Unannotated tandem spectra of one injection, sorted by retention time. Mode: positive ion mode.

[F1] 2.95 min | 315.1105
121.0643[2177];175.8663[795];179.0466[713];187.1118[9999];
197.8319[770];226.1831[970];231.8843[876];241.0959[1714];
255.1130[4079];255.1578[1147];269.1882[2907];283.0092[1034];
283.1082[4451];297.1851[2722]

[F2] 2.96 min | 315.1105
187.1313[2883];209.2042[1014];227.2020[929];255.2930[1799];
256.2995[813];257.2531[864];269.1782[3798];273.1847[1428];
279.2689[1044];283.1356[4521];287.1723[1052];296.1942[820];
297.1525[9999];298.1354[1910]

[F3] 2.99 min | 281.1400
163.0945[387];188.0898[728];189.0960[762];205.1051[1813];
206.1113[2082];220.1162[4519];221.1221[9999];248.1111[555];
249.1172[1227];281.1387[594]

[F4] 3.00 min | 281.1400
205.1122[1716];206.1017[1616];220.1184[900];221.1313[1944];
248.1168[4929];249.1027[9999];263.1441[937]

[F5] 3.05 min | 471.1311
339.1557[123];341.2567[135];365.1821[110];383.1694[120];
397.2076[207];409.2479[108];410.4172[136];411.2405[208];
413.1375[210];439.1834[293];452.1605[251];453.2125[1148];
454.2278[340];471.1256[9999]

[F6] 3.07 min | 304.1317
99.9059[219];112.9612[223];140.1435[1386];164.1228[409];
193.1921[242];201.0552[514];206.1118[384];207.1178[930];
243.1429[2383];244.1491[2878];275.1271[581];276.1337[235];
286.1852[292];304.1333[9999]

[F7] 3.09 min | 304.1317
206.0018[796];207.1946[929];227.0799[997];243.1935[909];
244.1232[1235];258.1137[908];262.2505[1233];269.2240[1395];
271.1896[1681];272.1979[2517];275.1851[842];285.2965[835];
286.1617[6410];287.1487[9999]

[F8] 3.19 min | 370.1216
156.0425[728];157.0652[301];167.1371[380];202.1458[309];
294.0534[1102];311.2891[4903];312.2300[2555];322.1670[9999];
338.0482[3214];351.2532[310];352.2281[668];353.2764[921]

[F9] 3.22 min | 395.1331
113.0031[1570];185.0070[3254];201.0269[1705];239.0689[1339];
243.0416[5317];275.1055[2245];277.0130[1228];301.0886[2529];
319.0729[9999];331.0829[1140];335.0611[1128];351.0899[1006];
363.1030[2768];377.0779[6840]

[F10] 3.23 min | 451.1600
165.0312[1533];175.0154[511];231.0783[788];275.0681[413];
313.1201[409];321.0289[718];331.1305[9999];339.0392[1329];
369.1823[682];377.0915[4218];387.1931[5580];395.1018[9013];
433.1536[5219];451.1619[4101]

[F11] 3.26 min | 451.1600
331.1564[418];387.1845[5141];394.4730[438];395.1155[9999];
433.1518[4858]

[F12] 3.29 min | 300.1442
212.2356[988];239.9074[1591];241.0840[774];242.2677[1121];
254.3138[766];255.2429[1202];258.2434[879];264.2715[773];
268.2984[2631];269.2426[3409];272.2179[1460];281.1587[879];
282.2042[6577];283.1674[9999]

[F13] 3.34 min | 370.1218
156.0327[819];202.2138[347];294.1877[1446];322.1736[9999];
323.2307[304];338.1044[3568];352.3594[703];353.3045[535]

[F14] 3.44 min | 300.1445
212.1688[1036];229.1356[782];237.1349[2579];240.1586[1532];
254.1588[1400];255.1230[746];258.1742[990];265.1349[819];
268.1453[1679];269.2872[856];272.1098[1035];281.2610[805];
282.1793[7001];283.1002[9999]

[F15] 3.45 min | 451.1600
165.0311[1670];175.0154[496];231.0780[718];275.0675[402];
313.1201[486];321.0288[648];331.1304[9999];339.0390[1377];
369.1826[799];377.0915[4292];387.1930[5205];395.1017[8886];
433.1535[4880];451.1624[3928]

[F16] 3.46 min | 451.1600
331.0922[458];387.1961[5497];395.0978[9999];433.1686[5239]

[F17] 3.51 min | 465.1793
331.0945[413];387.1852[6713];409.0415[4372];433.1174[9999];
447.2444[309]

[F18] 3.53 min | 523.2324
351.1635[1125];377.2353[721];405.2751[710];423.2933[1752];
435.1276[873];449.0867[2021];463.0762[4414];465.1263[9999];
467.1699[1955];477.4496[758];479.2856[3411];487.0692[1282];
505.2995[5515];506.1946[1777]

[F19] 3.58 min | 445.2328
271.2585[1026];313.1241[355];357.2767[313];359.0199[320];
385.2002[940];387.0881[712];399.3615[410];401.2630[309];
409.3315[748];413.3694[324];427.2345[4641];428.3166[9999];
429.1151[2085];436.7008[442]

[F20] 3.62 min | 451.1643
331.1373[478];387.1734[5405];395.0661[9999];433.1300[4797]

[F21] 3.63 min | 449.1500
260.9920[1261];269.1298[483];337.0237[3671];371.1962[374];
392.1096[903];393.0848[9999]

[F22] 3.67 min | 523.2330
335.3249[476];365.2118[510];393.2226[824];421.2675[455];
449.1664[703];463.2141[3310];465.1840[9276];467.0277[609];
478.9481[849];487.2146[593];505.3445[2580];506.2350[2131];
514.7632[448];523.2389[9999]

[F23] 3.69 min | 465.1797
331.2036[424];387.2014[6591];409.1345[3986];433.1499[9999]

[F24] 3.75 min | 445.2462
271.3015[2286];385.0218[599];387.1498[441];399.3294[659];
409.3471[402];413.3366[337];427.2170[5971];428.3091[9999];
429.0898[1257];445.2469[990]

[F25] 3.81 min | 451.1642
331.1660[513];387.1513[5283];395.0226[9999];433.1212[5004]

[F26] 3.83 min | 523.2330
267.0804[337];393.2237[331];397.2091[403];435.2482[443];
449.3541[440];463.0985[1844];465.1780[9999];466.9227[392];
479.1376[689];485.1568[362];491.2751[453];505.1688[1726];
506.1533[724];514.6841[588]

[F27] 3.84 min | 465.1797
331.1535[451];387.2000[6801];408.3067[306];409.1275[3779];
433.1499[9999]

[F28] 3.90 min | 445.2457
255.2257[345];271.1363[453];313.2787[331];333.0703[378];
385.1638[872];387.1093[771];409.2994[316];426.4091[654];
427.2963[6474];428.3204[9999];429.0604[2822];436.9135[351]

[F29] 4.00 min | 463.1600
275.0080[1610];351.0391[2060];407.1017[9999]

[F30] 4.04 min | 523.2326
129.9288[3677];160.8226[3174];190.0844[3005];272.1469[3649];
292.8254[3581];311.7652[3274];311.7858[3107];322.7894[3146];
343.8148[3074];385.4222[3348];387.1907[6534];433.1523[5263];
465.1795[9999];506.1627[3473]

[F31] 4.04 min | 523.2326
463.0792[1089];465.1170[9999];504.3196[338];505.3187[1778];
506.1859[1352]

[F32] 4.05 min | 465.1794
331.1423[431];387.1717[6581];408.2155[314];409.1125[4548];
433.1480[9999]

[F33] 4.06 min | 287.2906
104.0796[987];128.1428[1003];147.1083[9999];159.2059[336];
269.1654[718];287.2911[6747]

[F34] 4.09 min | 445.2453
385.2855[592];427.2790[3759];428.3184[9999];429.1935[1159]

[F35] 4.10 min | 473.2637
360.2731[376];372.2246[404];409.2445[1033];413.1299[415];
415.0760[562];417.2440[414];419.7658[618];425.4481[7118];
427.3989[395];437.1968[413];455.2977[1247];456.2610[611];
461.6619[754];467.3863[9999]

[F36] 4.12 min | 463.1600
275.0081[1106];351.0392[1714];407.1018[9999];463.1656[3713]

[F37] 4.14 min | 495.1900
369.1543[1412];439.0748[9999];439.8604[340]

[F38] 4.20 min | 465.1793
331.1723[367];387.1693[6044];409.1396[4753];433.1391[9999]

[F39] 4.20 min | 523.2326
463.1722[650];465.1921[9999];466.3336[365];504.4034[316];
505.4379[695]

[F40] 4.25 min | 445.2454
273.8308[812];313.2828[1627];325.3484[1307];341.0486[1864];
347.3582[987];384.4243[1280];385.2198[1060];389.2364[768];
401.2701[875];413.4703[1056];417.1878[1152];427.2941[8568];
428.3701[9999];429.1168[3347]

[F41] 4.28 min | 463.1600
275.0079[1027];351.0390[1811];407.1015[9999];463.1645[3005]

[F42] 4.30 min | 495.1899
369.2014[1415];439.1316[9999]

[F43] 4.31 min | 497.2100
97.0046[1776];149.0361[578];167.0467[812];189.0311[2132];
197.0572[4992];241.0626[1396];245.0936[9999];301.1562[3493];
370.1858[994];391.1073[666];401.2086[5468];419.2190[1572];
440.1315[967];447.1697[1138]

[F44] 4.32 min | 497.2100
197.0591[1288];401.2175[4465];419.2013[9999];440.1478[847];
441.1303[1125];447.1614[2187];465.1411[5405];479.1910[2744]

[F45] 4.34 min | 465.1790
331.1443[401];387.2003[6576];408.2137[323];409.1363[4350];
433.1702[9999]

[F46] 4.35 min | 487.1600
439.9527[9999];469.3358[1925];476.3676[1162];482.1290[3045]

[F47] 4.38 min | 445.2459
332.3294[2871];355.0697[3265];371.3248[4921];382.7064[7314];
385.2690[3818];387.2170[3113];389.1928[4448];399.3059[4058];
401.1424[3058];409.2543[2738];413.3001[2941];427.1330[9999];
428.3669[9588];429.0870[8081]

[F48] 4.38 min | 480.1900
179.0470[1417];351.0388[1172];369.1813[356];407.1017[9999];
424.1306[625];463.1646[4707];480.1912[1411]

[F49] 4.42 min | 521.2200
211.2617[1800];403.1827[1726];409.3174[1560];433.2138[2176];
459.4646[1361];461.3417[3836];463.2570[3405];465.2263[2908];
469.6797[1392];485.2451[3895];489.3197[2701];503.3201[9999];
504.3291[5422];512.3898[1901]

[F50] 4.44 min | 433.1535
146.9938[312];321.0223[2477];347.0797[569];377.0770[9999];
388.1825[355];396.2925[831];397.2715[326];414.2991[682];
415.2932[354]

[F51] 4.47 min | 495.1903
369.2058[1442];439.1687[9999]

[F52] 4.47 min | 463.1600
275.0080[1155];351.0392[2285];407.1018[9999];463.1646[2342]

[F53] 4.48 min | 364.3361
133.0841[408];134.0904[562];163.1169[2074];164.1231[6493];
191.1118[528];192.0959[723];192.1180[786];205.1053[4799];
206.1114[9999];207.1175[2335];224.1445[5888];303.3093[2158];
304.3156[6616];346.3275[422]

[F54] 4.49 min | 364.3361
205.1461[569];206.1466[1053];223.1936[604];224.1728[9999];
225.1617[481];303.3728[1240];304.3333[2384];332.3155[9501];
344.3586[370];345.3444[1882];346.3372[1765]

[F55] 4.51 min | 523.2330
463.1006[1165];465.1475[9999];466.2676[328];467.2438[459];
505.3445[504]

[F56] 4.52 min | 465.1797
331.1345[480];387.2001[6635];409.1243[3217];433.1695[9999];
433.7697[301]

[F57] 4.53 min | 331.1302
83.0551[1180];101.0239[395];174.9834[7148];180.9981[909];
226.9809[903];230.9857[4096];275.0141[9999];313.1718[729];
331.1345[3288]

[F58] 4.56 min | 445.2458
176.9637[2060];236.1184[3632];255.0074[2559];311.2090[2139];
312.9849[1714];355.9031[3178];357.1538[6925];385.2152[3267];
387.3185[3006];409.3321[5662];413.2641[4075];427.2171[6692];
428.4166[9999];429.1726[9511]

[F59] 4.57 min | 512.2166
440.4802[371];452.3711[825];454.4458[406];464.4085[632];
467.2151[621];477.2496[574];494.2977[1371];495.2549[9999]

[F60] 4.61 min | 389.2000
175.0155[1006];176.0185[617];177.0195[612];231.0767[333];
232.0814[373];233.0827[434];276.0715[570];277.0729[857];
332.1338[2868];333.1359[9999];389.1980[1109]

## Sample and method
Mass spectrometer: LTQ Velos ETD
Sample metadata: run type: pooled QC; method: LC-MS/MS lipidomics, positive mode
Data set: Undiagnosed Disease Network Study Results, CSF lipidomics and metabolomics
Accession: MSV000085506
